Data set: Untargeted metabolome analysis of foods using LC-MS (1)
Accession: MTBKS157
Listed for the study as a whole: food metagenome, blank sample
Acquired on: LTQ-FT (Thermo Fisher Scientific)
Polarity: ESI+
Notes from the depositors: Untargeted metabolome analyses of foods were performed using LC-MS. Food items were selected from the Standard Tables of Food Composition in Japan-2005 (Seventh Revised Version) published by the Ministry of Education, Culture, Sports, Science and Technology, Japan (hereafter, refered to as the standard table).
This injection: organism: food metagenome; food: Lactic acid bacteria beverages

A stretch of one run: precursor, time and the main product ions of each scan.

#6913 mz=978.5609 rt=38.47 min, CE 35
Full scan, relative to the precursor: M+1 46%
mass_to_charge <- c(426.302, 440.247, 505.320, 521.323, 523.399, 537.409, 539.423, 551.451, 553.314, 622.370, 636.416, 638.496, 707.495, 708.560, 717.478, 718.590, 735.501, 736.487, 865.540, 960.662, 961.587, 962.589)
intensity <- c(3.4, 10.5, 3.9, 3.3, 8.4, 9.2, 9.3, 8.3, 3.4, 6.7, 3.3, 6.3, 17.7, 6.2, 11.4, 4.3, 100.0, 33.1, 10.6, 6.0, 11.8, 4.3)

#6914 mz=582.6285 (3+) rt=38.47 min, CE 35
mass_to_charge <- c(263.206, 385.830, 488.981, 527.910, 678.202, 733.842, 742.717, 743.658, 770.536, 958.705, 976.540)
intensity <- c(7.2, 3.7, 1.2, 7.4, 8.3, 1.4, 100.0, 1.3, 1.7, 1.4, 1.6)

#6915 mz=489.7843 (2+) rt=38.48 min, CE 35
mass_to_charge <- c(227.023, 227.972, 244.158, 245.214, 426.227, 433.367, 440.279, 441.214, 539.353, 540.575, 553.427, 717.551, 735.489, 736.496, 752.383)
intensity <- c(1.0, 1.2, 39.5, 5.1, 1.6, 2.2, 16.2, 3.6, 23.2, 5.7, 1.3, 1.6, 100.0, 31.9, 2.1)

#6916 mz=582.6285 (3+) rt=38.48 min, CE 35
mass_to_charge <- c(263.129, 264.260, 385.777, 489.081, 489.895, 526.463, 527.918, 567.522, 678.216, 679.141, 714.542, 733.624, 734.357, 742.493, 743.156, 744.235, 770.475, 771.493, 793.601, 958.531, 976.565, 977.579)
intensity <- c(11.1, 2.1, 6.8, 4.4, 1.2, 1.7, 13.4, 1.3, 20.0, 2.5, 2.0, 1.4, 1.3, 89.9, 100.0, 1.2, 4.3, 1.5, 1.2, 1.5, 4.0, 1.3)

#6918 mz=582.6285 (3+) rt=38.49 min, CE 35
mass_to_charge <- c(263.092, 264.216, 385.829, 489.003, 527.933, 678.243, 679.022, 733.796, 742.699, 743.570, 770.417, 976.587)
intensity <- c(7.5, 1.0, 3.3, 2.1, 9.6, 9.0, 1.6, 1.2, 100.0, 14.4, 1.4, 1.3)

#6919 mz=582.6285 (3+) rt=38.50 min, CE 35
mass_to_charge <- c(263.111, 385.863, 489.017, 527.856, 677.998, 678.644, 733.696, 742.669, 743.623, 770.429, 976.532)
intensity <- c(7.7, 4.1, 1.9, 10.2, 6.8, 3.0, 1.8, 100.0, 1.3, 1.8, 1.7)

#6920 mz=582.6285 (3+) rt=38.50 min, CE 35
mass_to_charge <- c(263.142, 264.199, 385.924, 488.887, 489.534, 495.803, 527.946, 571.103, 677.941, 678.631, 742.714, 743.604, 770.529, 976.601, 977.664)
intensity <- c(8.3, 1.6, 4.9, 1.3, 1.6, 1.1, 10.2, 1.1, 5.0, 6.2, 100.0, 24.5, 1.9, 1.6, 1.1)

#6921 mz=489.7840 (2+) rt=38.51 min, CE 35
mass_to_charge <- c(227.189, 244.110, 245.140, 426.119, 440.262, 441.355, 539.367, 540.456, 735.474, 736.497, 752.430, 832.499)
intensity <- c(1.0, 35.1, 1.7, 1.6, 15.6, 2.4, 23.1, 4.1, 100.0, 30.2, 1.9, 1.3)

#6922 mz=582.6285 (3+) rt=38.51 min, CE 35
mass_to_charge <- c(263.105, 264.177, 385.849, 489.056, 528.018, 678.286, 679.200, 733.942, 742.773, 743.687, 744.564, 770.439, 976.458, 977.543)
intensity <- c(8.4, 1.9, 2.4, 2.7, 11.4, 11.0, 3.0, 1.7, 100.0, 27.2, 2.2, 2.0, 1.4, 1.2)

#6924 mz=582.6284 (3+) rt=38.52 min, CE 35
mass_to_charge <- c(263.120, 385.936, 489.138, 495.955, 527.925, 678.095, 679.031, 733.569, 742.698, 743.558, 770.504, 976.634)
intensity <- c(8.9, 3.4, 1.8, 1.0, 8.9, 8.8, 2.2, 1.3, 100.0, 12.1, 1.5, 1.2)

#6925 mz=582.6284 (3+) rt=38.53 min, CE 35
mass_to_charge <- c(263.176, 385.834, 489.063, 527.823, 677.946, 678.600, 733.556, 742.652, 743.526, 770.398, 976.548)
intensity <- c(7.4, 3.3, 1.6, 7.9, 6.4, 4.2, 1.6, 100.0, 1.3, 1.5, 1.5)

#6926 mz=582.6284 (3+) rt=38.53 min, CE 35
mass_to_charge <- c(263.123, 385.915, 489.089, 527.879, 528.779, 678.201, 679.129, 733.739, 742.744, 743.675, 770.442, 976.559, 977.626)
intensity <- c(8.1, 4.8, 1.8, 9.3, 1.2, 10.1, 1.9, 1.0, 100.0, 23.3, 2.3, 1.9, 1.8)

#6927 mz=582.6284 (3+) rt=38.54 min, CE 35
mass_to_charge <- c(263.122, 264.259, 385.788, 489.098, 527.875, 528.621, 678.236, 679.159, 733.726, 742.719, 743.516, 744.142, 770.451, 771.381, 976.547)
intensity <- c(8.4, 1.2, 3.5, 1.5, 7.7, 3.0, 12.2, 2.3, 1.3, 100.0, 24.2, 7.4, 1.6, 1.0, 1.8)

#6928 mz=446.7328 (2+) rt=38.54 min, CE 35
mass_to_charge <- c(145.967, 188.009, 205.055, 330.874, 335.561, 344.726, 397.335, 414.542, 415.277, 416.361, 428.637, 429.440, 437.752, 460.301, 478.302, 479.249, 562.367, 610.068, 663.458, 688.426, 689.404)
intensity <- c(1.5, 11.5, 20.4, 4.0, 2.0, 6.5, 1.6, 11.2, 40.2, 1.1, 2.9, 1.6, 18.6, 1.2, 59.5, 1.3, 2.9, 1.3, 1.4, 100.0, 7.0)

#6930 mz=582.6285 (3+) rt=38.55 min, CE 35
mass_to_charge <- c(263.122, 264.168, 385.921, 489.040, 527.984, 567.783, 678.167, 679.070, 733.746, 742.735, 743.648, 770.406, 976.465, 977.526)
intensity <- c(8.2, 1.1, 4.4, 2.9, 7.1, 1.7, 8.5, 2.4, 2.3, 100.0, 22.4, 1.4, 1.7, 1.1)

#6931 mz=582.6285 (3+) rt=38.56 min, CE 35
mass_to_charge <- c(263.152, 264.208, 385.907, 488.861, 489.528, 527.962, 528.829, 678.228, 678.977, 734.279, 742.760, 743.691, 744.580, 770.405, 976.641)
intensity <- c(8.9, 1.4, 3.3, 2.0, 1.3, 10.0, 1.0, 10.5, 2.0, 1.2, 100.0, 24.7, 1.3, 1.7, 2.2)

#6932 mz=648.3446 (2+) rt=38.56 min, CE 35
mass_to_charge <- c(342.201, 347.231, 461.284, 525.759, 566.287, 574.410, 575.357, 614.832, 630.386, 639.473, 722.458, 775.105, 835.425, 879.345, 897.669, 949.657, 954.532, 1050.495, 1131.471, 1132.661, 1149.541, 1150.643)
intensity <- c(3.1, 1.4, 5.4, 1.7, 9.7, 3.5, 8.6, 1.3, 2.3, 6.1, 5.3, 2.0, 15.8, 1.3, 2.2, 4.2, 10.1, 5.4, 8.2, 4.8, 100.0, 2.2)

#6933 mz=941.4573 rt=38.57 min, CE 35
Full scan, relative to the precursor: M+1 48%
mass_to_charge <- c(422.294, 484.218, 502.385, 537.292, 576.439, 633.450, 645.366, 650.397, 690.364, 695.391, 696.395, 707.441, 713.409, 776.411, 777.505, 794.407, 833.151, 881.889, 923.474, 924.510)
intensity <- c(4.1, 1.2, 16.4, 1.1, 1.2, 2.6, 2.8, 6.7, 2.0, 5.4, 3.5, 4.6, 100.0, 5.1, 3.0, 11.4, 1.2, 1.6, 14.4, 2.6)

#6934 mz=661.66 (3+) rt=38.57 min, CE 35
mass_to_charge <- c(244.249, 341.219, 342.371, 485.571, 488.412, 580.586, 603.713, 628.252, 673.449, 748.194, 748.982, 812.941, 821.753, 822.568, 870.259, 871.105, 918.838, 969.641, 1013.547, 1958.391)
intensity <- c(2.1, 14.3, 2.4, 3.9, 2.2, 2.4, 1.9, 1.0, 1.0, 8.9, 2.6, 1.5, 100.0, 16.8, 16.9, 4.5, 1.7, 1.5, 1.6, 3.2)

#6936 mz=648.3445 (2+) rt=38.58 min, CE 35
mass_to_charge <- c(246.081, 461.218, 525.966, 533.467, 557.621, 561.396, 566.372, 574.430, 575.341, 630.389, 639.408, 722.557, 835.463, 879.520, 897.440, 949.539, 954.533, 1050.644, 1131.536, 1132.292, 1149.556, 1150.460)
intensity <- c(1.7, 8.0, 2.0, 2.8, 1.1, 1.5, 9.4, 5.7, 6.8, 2.9, 2.7, 6.8, 16.6, 1.0, 1.9, 5.9, 10.3, 8.0, 7.3, 2.2, 100.0, 1.1)

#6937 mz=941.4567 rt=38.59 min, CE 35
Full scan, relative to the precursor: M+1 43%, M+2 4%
mass_to_charge <- c(422.342, 484.379, 502.315, 566.331, 576.306, 633.289, 645.278, 650.387, 695.391, 696.410, 707.488, 713.401, 776.409, 777.487, 794.455, 923.476, 924.638)
intensity <- c(2.5, 2.0, 17.5, 1.7, 1.1, 1.0, 2.0, 6.4, 4.8, 2.1, 4.0, 100.0, 4.8, 1.9, 8.3, 11.6, 2.3)

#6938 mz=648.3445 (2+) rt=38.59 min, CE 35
mass_to_charge <- c(461.321, 525.870, 561.526, 566.599, 574.302, 575.423, 631.401, 639.586, 722.359, 835.471, 836.522, 897.555, 949.469, 954.514, 955.559, 1032.500, 1050.543, 1051.522, 1131.622, 1132.780, 1149.581, 1150.703)
intensity <- c(10.8, 2.4, 2.9, 14.7, 6.7, 15.9, 2.3, 4.6, 8.4, 18.3, 3.3, 2.8, 4.8, 10.3, 4.3, 1.9, 6.1, 2.6, 8.0, 5.3, 100.0, 48.8)

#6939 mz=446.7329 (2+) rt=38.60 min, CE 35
mass_to_charge <- c(188.037, 205.107, 330.777, 344.812, 398.032, 414.560, 415.357, 416.282, 423.720, 428.886, 435.281, 437.905, 460.324, 478.265, 479.294, 562.524, 610.349, 630.148, 663.263, 670.566, 688.423, 689.544)
intensity <- c(11.3, 21.1, 5.4, 6.7, 1.3, 6.3, 39.7, 2.1, 1.4, 2.2, 1.1, 19.6, 2.8, 52.0, 3.3, 3.7, 1.7, 1.3, 1.2, 1.3, 100.0, 7.8)

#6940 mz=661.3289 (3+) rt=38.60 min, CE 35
mass_to_charge <- c(244.089, 341.236, 342.332, 485.329, 488.308, 580.667, 613.157, 682.690, 748.167, 749.066, 807.552, 812.722, 821.742, 822.569, 870.019, 870.826, 918.845, 1955.011, 1957.039)
intensity <- c(2.3, 14.8, 1.8, 3.2, 2.3, 2.9, 2.1, 1.9, 9.8, 2.3, 1.5, 1.1, 100.0, 16.3, 10.0, 9.2, 1.7, 1.7, 3.6)

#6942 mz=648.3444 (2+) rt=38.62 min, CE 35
mass_to_charge <- c(342.196, 443.307, 461.136, 525.765, 533.337, 566.326, 574.284, 575.347, 630.417, 631.449, 639.426, 722.317, 835.492, 879.666, 897.416, 936.455, 949.586, 954.596, 1050.525, 1131.506, 1132.533, 1149.553)
intensity <- c(2.0, 1.2, 5.2, 1.2, 1.1, 9.3, 6.0, 8.1, 2.2, 1.1, 2.9, 7.0, 16.5, 1.2, 1.7, 1.5, 4.1, 9.1, 6.0, 5.9, 3.1, 100.0)

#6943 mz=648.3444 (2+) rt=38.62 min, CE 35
mass_to_charge <- c(342.198, 461.247, 566.288, 566.900, 574.372, 575.329, 630.603, 639.435, 722.434, 835.421, 836.486, 897.641, 949.457, 950.509, 954.519, 955.465, 1050.454, 1051.498, 1131.645, 1132.593, 1149.589, 1150.661)
intensity <- c(2.1, 9.4, 10.4, 3.9, 4.4, 9.5, 4.9, 9.7, 4.9, 17.2, 2.5, 2.1, 5.7, 2.7, 9.9, 3.0, 6.3, 2.0, 5.4, 5.5, 100.0, 41.8)

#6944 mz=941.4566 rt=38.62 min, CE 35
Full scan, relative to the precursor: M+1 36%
mass_to_charge <- c(422.249, 484.285, 502.416, 576.278, 617.529, 633.327, 645.320, 650.328, 689.370, 690.316, 695.467, 696.508, 707.382, 713.412, 776.407, 777.492, 794.502, 826.546, 923.470, 924.566)
intensity <- c(1.5, 1.0, 16.9, 1.5, 1.6, 1.6, 1.3, 7.3, 1.3, 1.9, 3.7, 1.9, 3.9, 100.0, 4.9, 1.6, 8.6, 1.1, 9.5, 2.6)

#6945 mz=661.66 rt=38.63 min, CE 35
mass_to_charge <- c(244.134, 323.186, 324.274, 341.276, 342.288, 471.269, 485.371, 486.026, 488.248, 489.304, 533.371, 548.350, 562.684, 580.461, 604.158, 607.757, 613.423, 617.634, 618.317, 619.532, 632.397, 646.573)
intensity <- c(16.2, 4.2, 6.3, 100.0, 16.0, 5.1, 16.0, 10.9, 14.0, 2.9, 4.6, 5.3, 4.1, 28.5, 3.6, 3.9, 3.5, 5.5, 4.2, 4.1, 5.2, 3.0)

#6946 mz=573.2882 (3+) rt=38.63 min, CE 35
mass_to_charge <- c(387.450, 468.763, 491.473, 495.466, 500.508, 501.467, 507.426, 513.463, 519.461, 534.694, 540.805, 555.681, 561.407, 600.638, 610.091, 657.325, 666.521, 689.062, 736.417, 745.467, 769.752, 778.643)
intensity <- c(24.7, 10.6, 56.3, 11.2, 20.2, 96.1, 24.3, 100.0, 75.0, 15.7, 21.1, 10.6, 50.2, 12.0, 11.6, 9.9, 15.0, 12.6, 10.0, 16.5, 32.2, 37.6)

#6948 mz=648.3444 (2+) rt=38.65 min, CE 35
mass_to_charge <- c(461.272, 566.526, 574.372, 575.332, 575.950, 639.361, 640.072, 722.378, 835.482, 836.454, 897.634, 936.719, 949.569, 954.498, 955.501, 1050.602, 1051.618, 1131.583, 1132.585, 1133.589, 1149.618, 1150.584)
intensity <- c(8.9, 15.5, 5.3, 7.6, 3.7, 5.6, 2.1, 6.4, 19.8, 5.9, 3.4, 1.9, 5.1, 11.0, 4.9, 5.0, 1.8, 7.4, 7.8, 2.0, 100.0, 46.9)

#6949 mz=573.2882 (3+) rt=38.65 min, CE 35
mass_to_charge <- c(387.331, 491.453, 495.701, 500.487, 501.480, 507.247, 513.483, 519.491, 534.800, 540.849, 561.505, 600.817, 609.773, 628.454, 657.270, 666.609, 736.565, 745.618, 751.582, 760.512, 769.535, 778.725)
intensity <- c(26.7, 52.5, 14.1, 27.1, 100.0, 18.8, 97.0, 79.6, 17.6, 27.5, 44.0, 11.1, 13.4, 11.8, 13.5, 17.8, 12.6, 14.4, 14.4, 11.2, 20.8, 36.3)

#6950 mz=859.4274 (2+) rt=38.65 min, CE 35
mass_to_charge <- c(644.438, 648.552, 687.529, 688.925, 693.456, 697.477, 702.540, 703.470, 720.580, 736.479, 742.556, 751.464, 752.152, 760.434, 769.529, 778.570, 792.638, 801.435, 810.544, 832.649, 841.427, 842.116)
intensity <- c(1.4, 2.0, 6.3, 1.4, 2.0, 17.4, 22.0, 1.6, 2.0, 36.4, 5.4, 100.0, 2.0, 5.6, 22.5, 7.3, 2.6, 17.3, 6.4, 1.7, 14.1, 2.0)

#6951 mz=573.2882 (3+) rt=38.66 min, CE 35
mass_to_charge <- c(387.359, 491.550, 500.450, 501.556, 507.582, 513.537, 519.470, 528.895, 534.854, 540.827, 555.458, 561.471, 585.553, 600.935, 610.027, 628.579, 657.388, 666.589, 688.970, 737.049, 769.695, 778.710)
intensity <- c(25.3, 56.2, 18.9, 100.0, 25.4, 86.7, 94.3, 13.9, 24.2, 23.1, 8.8, 46.6, 10.4, 9.6, 11.0, 10.5, 10.9, 11.6, 12.1, 9.0, 16.9, 34.0)

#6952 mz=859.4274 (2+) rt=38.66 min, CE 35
mass_to_charge <- c(648.749, 687.553, 688.175, 693.972, 697.615, 702.784, 703.785, 711.992, 720.851, 729.400, 736.731, 742.716, 751.693, 760.616, 769.667, 778.658, 792.934, 801.738, 810.570, 811.187, 832.747, 841.622)
intensity <- c(2.9, 3.5, 3.1, 2.1, 20.0, 20.0, 1.0, 1.7, 1.1, 1.6, 35.1, 6.3, 100.0, 6.3, 26.7, 8.8, 1.6, 19.7, 10.3, 2.8, 1.0, 13.5)

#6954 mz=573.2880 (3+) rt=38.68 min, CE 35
mass_to_charge <- c(387.329, 468.881, 491.404, 495.548, 500.471, 501.511, 507.511, 513.510, 519.532, 528.614, 534.740, 540.710, 561.453, 585.360, 600.931, 609.941, 657.304, 666.628, 689.100, 745.631, 769.521, 778.459)
intensity <- c(24.2, 15.6, 58.0, 13.4, 30.8, 99.2, 23.4, 98.9, 100.0, 12.2, 18.8, 30.5, 59.0, 11.3, 21.2, 14.6, 12.5, 16.6, 11.9, 18.7, 13.3, 23.3)

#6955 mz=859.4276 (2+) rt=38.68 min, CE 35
mass_to_charge <- c(648.611, 687.507, 697.533, 702.531, 720.582, 727.774, 736.533, 738.522, 742.620, 751.525, 760.557, 769.568, 778.579, 792.512, 801.515, 809.305, 810.482, 841.527)
intensity <- c(1.2, 7.5, 12.8, 17.6, 1.0, 1.6, 31.6, 1.7, 4.9, 100.0, 8.0, 21.9, 6.9, 1.9, 12.7, 1.0, 8.3, 12.1)

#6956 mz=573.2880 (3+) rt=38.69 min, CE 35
mass_to_charge <- c(387.354, 491.377, 492.038, 500.569, 501.527, 507.333, 507.935, 513.440, 519.513, 534.885, 540.977, 561.360, 600.778, 609.966, 628.578, 657.437, 697.721, 736.476, 751.732, 769.394, 778.508, 779.136)
intensity <- c(33.2, 46.3, 20.8, 29.5, 94.1, 11.5, 12.9, 100.0, 91.2, 16.4, 18.8, 52.9, 13.9, 16.6, 14.8, 13.8, 14.0, 13.8, 12.3, 13.4, 26.0, 20.4)

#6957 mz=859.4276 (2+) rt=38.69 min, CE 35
mass_to_charge <- c(648.671, 687.628, 688.244, 697.679, 702.547, 703.203, 711.849, 720.807, 729.686, 736.660, 742.762, 751.701, 760.667, 769.653, 778.438, 779.125, 792.727, 801.723, 810.669, 832.423, 841.695, 842.573)
intensity <- c(1.6, 2.7, 1.7, 13.5, 10.3, 6.3, 1.6, 1.3, 1.2, 39.0, 4.9, 100.0, 8.4, 22.9, 5.5, 2.9, 2.1, 15.5, 13.3, 1.7, 11.3, 1.4)

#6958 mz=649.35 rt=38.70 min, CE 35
mass_to_charge <- c(315.220, 316.246, 342.175, 399.304, 461.210, 462.279, 526.451, 534.137, 553.177, 556.566, 561.538, 566.813, 567.548, 573.741, 574.446, 575.592, 576.517, 591.118, 630.868, 631.862, 639.382, 640.035)
intensity <- c(5.8, 4.5, 7.5, 11.4, 43.8, 17.0, 6.2, 7.9, 6.4, 5.8, 6.5, 58.2, 4.2, 6.6, 15.5, 100.0, 9.2, 4.2, 9.1, 5.0, 24.9, 43.9)

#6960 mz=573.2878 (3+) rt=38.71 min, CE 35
mass_to_charge <- c(387.426, 486.570, 491.470, 495.355, 500.443, 501.260, 501.873, 507.805, 513.491, 514.297, 519.584, 528.706, 534.990, 540.979, 561.643, 609.956, 666.577, 697.550, 736.757, 745.728, 772.750, 778.628)
intensity <- c(27.4, 9.8, 50.3, 11.9, 28.5, 34.7, 72.1, 10.3, 86.8, 14.9, 100.0, 22.2, 15.1, 14.6, 46.6, 13.2, 9.4, 15.6, 10.2, 17.4, 9.1, 25.1)

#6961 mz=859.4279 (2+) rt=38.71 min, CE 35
mass_to_charge <- c(648.521, 687.609, 693.554, 694.160, 697.491, 702.513, 703.354, 727.819, 736.452, 737.155, 742.563, 751.506, 760.576, 769.458, 778.508, 792.449, 793.276, 801.547, 802.161, 810.521, 832.457, 841.465)
intensity <- c(1.6, 5.4, 2.0, 1.9, 14.5, 23.0, 1.8, 1.4, 36.3, 2.1, 5.8, 100.0, 9.9, 22.1, 7.7, 2.2, 1.9, 14.5, 1.4, 10.6, 1.7, 13.3)

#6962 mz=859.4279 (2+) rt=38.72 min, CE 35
mass_to_charge <- c(648.627, 687.819, 693.845, 697.542, 698.201, 702.724, 720.815, 729.764, 736.692, 742.653, 751.683, 760.449, 761.137, 769.620, 778.711, 801.423, 802.115, 810.555, 811.208, 832.804, 841.487, 842.197)
intensity <- c(1.9, 4.4, 2.0, 11.3, 3.6, 17.1, 2.0, 2.2, 35.9, 7.4, 100.0, 5.1, 4.3, 23.8, 10.4, 10.0, 7.1, 8.5, 2.3, 2.6, 7.2, 6.6)

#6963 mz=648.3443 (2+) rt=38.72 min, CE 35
mass_to_charge <- c(461.248, 566.583, 574.372, 575.563, 631.483, 639.670, 722.336, 723.419, 835.460, 836.466, 949.489, 950.502, 954.506, 955.523, 1050.489, 1051.534, 1131.612, 1132.587, 1133.611, 1149.542, 1150.600, 1151.589)
intensity <- c(7.2, 13.5, 4.3, 16.7, 2.5, 15.8, 5.5, 3.6, 16.3, 12.6, 4.6, 4.0, 8.1, 7.6, 3.7, 5.1, 4.9, 8.0, 3.2, 74.8, 100.0, 15.2)

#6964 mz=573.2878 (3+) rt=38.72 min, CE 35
mass_to_charge <- c(387.411, 469.108, 486.950, 491.584, 500.424, 501.573, 507.505, 513.593, 519.642, 528.944, 534.935, 540.897, 561.544, 585.511, 609.672, 657.575, 666.548, 736.664, 745.699, 769.625, 778.469, 779.223)
intensity <- c(22.1, 10.4, 11.3, 53.4, 23.3, 82.9, 17.8, 86.5, 100.0, 10.9, 23.9, 23.0, 50.0, 8.6, 10.6, 13.9, 18.2, 12.5, 12.1, 12.4, 22.1, 13.7)

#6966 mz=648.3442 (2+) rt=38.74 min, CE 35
mass_to_charge <- c(347.285, 461.360, 462.367, 566.596, 574.329, 575.584, 631.178, 639.669, 722.427, 723.443, 835.481, 836.532, 950.669, 954.509, 955.542, 1051.531, 1131.645, 1132.564, 1133.688, 1149.555, 1150.563, 1151.672)
intensity <- c(2.9, 6.8, 3.9, 15.0, 3.5, 18.6, 3.9, 9.2, 5.5, 3.8, 13.8, 11.5, 3.1, 5.8, 8.5, 4.6, 3.0, 6.2, 4.6, 60.5, 100.0, 20.1)

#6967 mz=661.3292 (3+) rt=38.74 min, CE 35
mass_to_charge <- c(244.195, 341.245, 342.227, 485.453, 488.364, 580.467, 748.142, 813.283, 821.727, 870.254, 918.942, 1013.602, 1899.288, 1910.780, 1931.917, 1957.233, 1970.023, 1977.651, 1978.530, 1982.175)
intensity <- c(2.0, 13.0, 1.3, 4.0, 1.5, 2.2, 5.2, 1.4, 100.0, 17.5, 1.2, 1.4, 1.6, 1.0, 1.4, 1.4, 5.1, 2.7, 1.2, 3.1)

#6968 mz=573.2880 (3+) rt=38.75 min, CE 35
mass_to_charge <- c(387.413, 491.659, 500.580, 501.567, 507.606, 513.655, 519.542, 520.331, 534.899, 540.841, 545.818, 561.749, 600.799, 609.897, 657.492, 666.362, 689.137, 736.584, 745.742, 760.908, 769.727, 778.720)
intensity <- c(29.5, 47.5, 32.4, 96.1, 25.4, 77.6, 100.0, 15.3, 17.7, 18.3, 13.6, 52.1, 12.7, 9.6, 14.2, 10.8, 12.6, 10.6, 13.1, 8.7, 14.0, 29.8)

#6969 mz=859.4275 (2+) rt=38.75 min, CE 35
mass_to_charge <- c(687.821, 694.244, 697.465, 698.164, 702.578, 703.258, 736.689, 737.626, 742.651, 751.715, 752.563, 760.539, 761.224, 769.418, 770.151, 778.742, 801.477, 802.157, 810.543, 811.262, 841.440, 842.134)
intensity <- c(4.9, 2.0, 11.0, 7.6, 9.9, 11.8, 38.1, 2.9, 5.2, 100.0, 14.1, 5.5, 1.7, 18.9, 12.1, 10.0, 8.5, 11.8, 8.7, 7.1, 7.5, 8.3)

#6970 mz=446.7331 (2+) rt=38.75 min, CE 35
mass_to_charge <- c(145.954, 188.084, 205.090, 330.768, 344.758, 415.236, 416.360, 423.760, 428.853, 437.815, 460.248, 478.265, 479.230, 562.402, 563.443, 595.532, 606.349, 609.924, 670.487, 688.430, 689.558, 746.361)
intensity <- c(2.8, 15.3, 21.3, 7.1, 6.5, 53.4, 2.5, 1.1, 1.8, 19.0, 2.3, 66.3, 6.7, 3.9, 1.6, 1.8, 1.5, 1.2, 1.4, 100.0, 18.9, 1.7)

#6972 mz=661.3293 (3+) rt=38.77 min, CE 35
mass_to_charge <- c(244.244, 341.204, 342.166, 485.268, 488.431, 580.647, 682.847, 747.905, 748.630, 807.541, 812.912, 821.711, 870.355, 1013.590, 1853.649, 1894.020, 1905.448, 1915.634, 1919.858, 1946.243, 1952.674, 1962.807)
intensity <- c(1.9, 12.6, 1.2, 1.2, 2.2, 3.6, 1.7, 5.6, 4.0, 1.3, 1.4, 100.0, 16.0, 1.3, 1.6, 1.8, 4.2, 1.3, 1.3, 3.6, 2.9, 1.5)

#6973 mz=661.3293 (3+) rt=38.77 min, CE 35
mass_to_charge <- c(244.190, 341.228, 342.261, 485.511, 488.376, 612.918, 747.943, 748.681, 812.409, 821.744, 822.659, 870.242, 871.193, 918.683, 919.719, 1013.510, 1813.506, 1915.787, 1949.470, 1971.375, 1973.074, 1983.801)
intensity <- c(2.1, 14.1, 3.0, 4.5, 2.9, 1.4, 3.6, 4.5, 1.2, 100.0, 35.2, 16.6, 5.4, 2.4, 1.3, 2.3, 1.6, 1.3, 1.2, 2.7, 2.0, 1.6)

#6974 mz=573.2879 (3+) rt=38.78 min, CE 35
mass_to_charge <- c(387.400, 469.224, 486.745, 491.586, 500.436, 501.541, 502.320, 507.368, 508.145, 513.540, 519.629, 529.494, 534.912, 540.875, 555.408, 561.570, 609.691, 689.159, 736.645, 745.646, 769.708, 778.807)
intensity <- c(20.2, 12.3, 9.0, 48.8, 23.7, 94.2, 16.3, 9.1, 8.5, 95.3, 100.0, 9.4, 17.2, 16.0, 9.4, 38.0, 8.5, 9.5, 11.8, 13.9, 16.9, 32.4)

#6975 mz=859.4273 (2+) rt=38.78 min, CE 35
mass_to_charge <- c(687.785, 693.849, 697.695, 698.636, 702.756, 703.589, 736.704, 737.609, 742.994, 751.706, 752.643, 760.828, 769.695, 770.640, 778.484, 779.184, 792.968, 801.504, 802.219, 810.795, 841.629, 842.504)
intensity <- c(4.3, 2.5, 15.4, 3.0, 15.0, 4.5, 40.2, 8.4, 5.3, 100.0, 12.1, 9.8, 21.2, 3.1, 4.7, 5.7, 2.7, 7.6, 14.0, 15.2, 11.2, 3.9)

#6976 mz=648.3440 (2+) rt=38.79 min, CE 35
mass_to_charge <- c(342.349, 461.319, 462.264, 566.889, 567.610, 576.159, 631.445, 640.512, 722.404, 723.393, 724.428, 836.497, 837.440, 955.662, 956.496, 1052.649, 1133.600, 1134.644, 1149.662, 1150.904, 1151.633, 1152.625)
intensity <- c(3.4, 3.5, 4.8, 6.2, 6.4, 28.3, 5.5, 12.0, 3.5, 4.2, 3.9, 11.2, 11.4, 8.1, 8.5, 3.6, 6.9, 4.7, 7.0, 30.5, 100.0, 20.1)

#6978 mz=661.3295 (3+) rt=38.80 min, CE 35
mass_to_charge <- c(341.210, 342.169, 485.679, 580.508, 612.984, 747.924, 748.529, 821.658, 822.626, 870.274, 918.699, 1832.270, 1890.640, 1933.958, 1939.407, 1940.504, 1952.950, 1956.216, 1976.163, 1979.749, 1982.108, 1984.432)
intensity <- c(11.5, 2.4, 1.9, 2.8, 1.9, 4.9, 3.4, 100.0, 2.0, 12.5, 3.3, 1.5, 2.8, 7.1, 8.3, 1.8, 17.3, 1.6, 4.1, 5.9, 2.3, 1.4)

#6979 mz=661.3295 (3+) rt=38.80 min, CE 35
mass_to_charge <- c(244.065, 341.240, 342.303, 485.292, 488.260, 580.550, 682.790, 747.945, 748.697, 821.814, 822.727, 869.995, 870.730, 871.627, 918.552, 919.271, 1902.439, 1904.877, 1940.453, 1961.112, 1973.096, 1974.260)
intensity <- c(2.0, 15.6, 3.3, 2.6, 1.9, 1.9, 2.5, 6.5, 6.8, 100.0, 28.3, 8.1, 13.3, 3.1, 1.7, 1.6, 4.8, 1.8, 3.4, 4.2, 1.4, 2.3)

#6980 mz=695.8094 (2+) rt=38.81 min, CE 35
mass_to_charge <- c(493.161, 508.469, 558.307, 569.360, 606.231, 629.878, 637.384, 656.360, 668.466, 677.712, 735.432, 742.223, 770.544, 785.399, 787.913, 822.232, 888.987, 898.184, 898.803, 997.341, 1145.410, 1258.505)
intensity <- c(46.5, 22.0, 12.2, 76.4, 97.2, 35.7, 23.2, 96.1, 13.4, 12.3, 100.0, 13.3, 11.8, 80.5, 18.4, 95.6, 11.6, 34.9, 61.1, 12.2, 17.6, 97.7)

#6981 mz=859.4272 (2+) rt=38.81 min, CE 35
mass_to_charge <- c(688.403, 697.513, 698.168, 702.851, 703.508, 704.296, 728.195, 736.530, 737.279, 742.630, 751.489, 752.140, 760.795, 769.845, 770.829, 778.810, 793.184, 801.853, 802.680, 810.773, 811.610, 841.792)
intensity <- c(5.5, 15.7, 15.7, 19.5, 8.8, 4.4, 3.5, 44.0, 32.7, 12.2, 94.1, 100.0, 7.9, 57.1, 4.9, 16.2, 5.0, 22.3, 7.9, 20.4, 5.0, 27.2)

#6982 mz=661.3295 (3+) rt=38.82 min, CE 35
mass_to_charge <- c(341.313, 342.298, 485.511, 488.516, 580.578, 613.341, 682.657, 748.208, 749.222, 821.822, 822.656, 823.579, 870.399, 871.222, 1875.478, 1910.787, 1966.385, 1968.308, 1974.376, 1978.300, 1979.503, 1980.804)
intensity <- c(19.6, 5.1, 6.3, 3.0, 5.3, 3.1, 1.9, 15.6, 4.0, 100.0, 59.1, 6.2, 18.2, 9.5, 2.8, 13.4, 2.1, 2.6, 5.7, 3.2, 8.1, 4.7)

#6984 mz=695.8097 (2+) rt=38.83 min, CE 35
mass_to_charge <- c(465.223, 493.184, 508.295, 569.477, 571.974, 580.936, 606.279, 620.906, 629.899, 637.626, 656.378, 670.913, 724.345, 735.274, 767.435, 785.283, 804.364, 822.376, 898.463, 1145.382, 1240.648, 1258.477)
intensity <- c(4.9, 24.5, 10.0, 69.0, 5.4, 5.3, 51.1, 5.9, 15.0, 19.5, 100.0, 5.1, 5.1, 77.7, 5.8, 60.4, 19.3, 60.6, 57.2, 19.3, 14.1, 54.7)
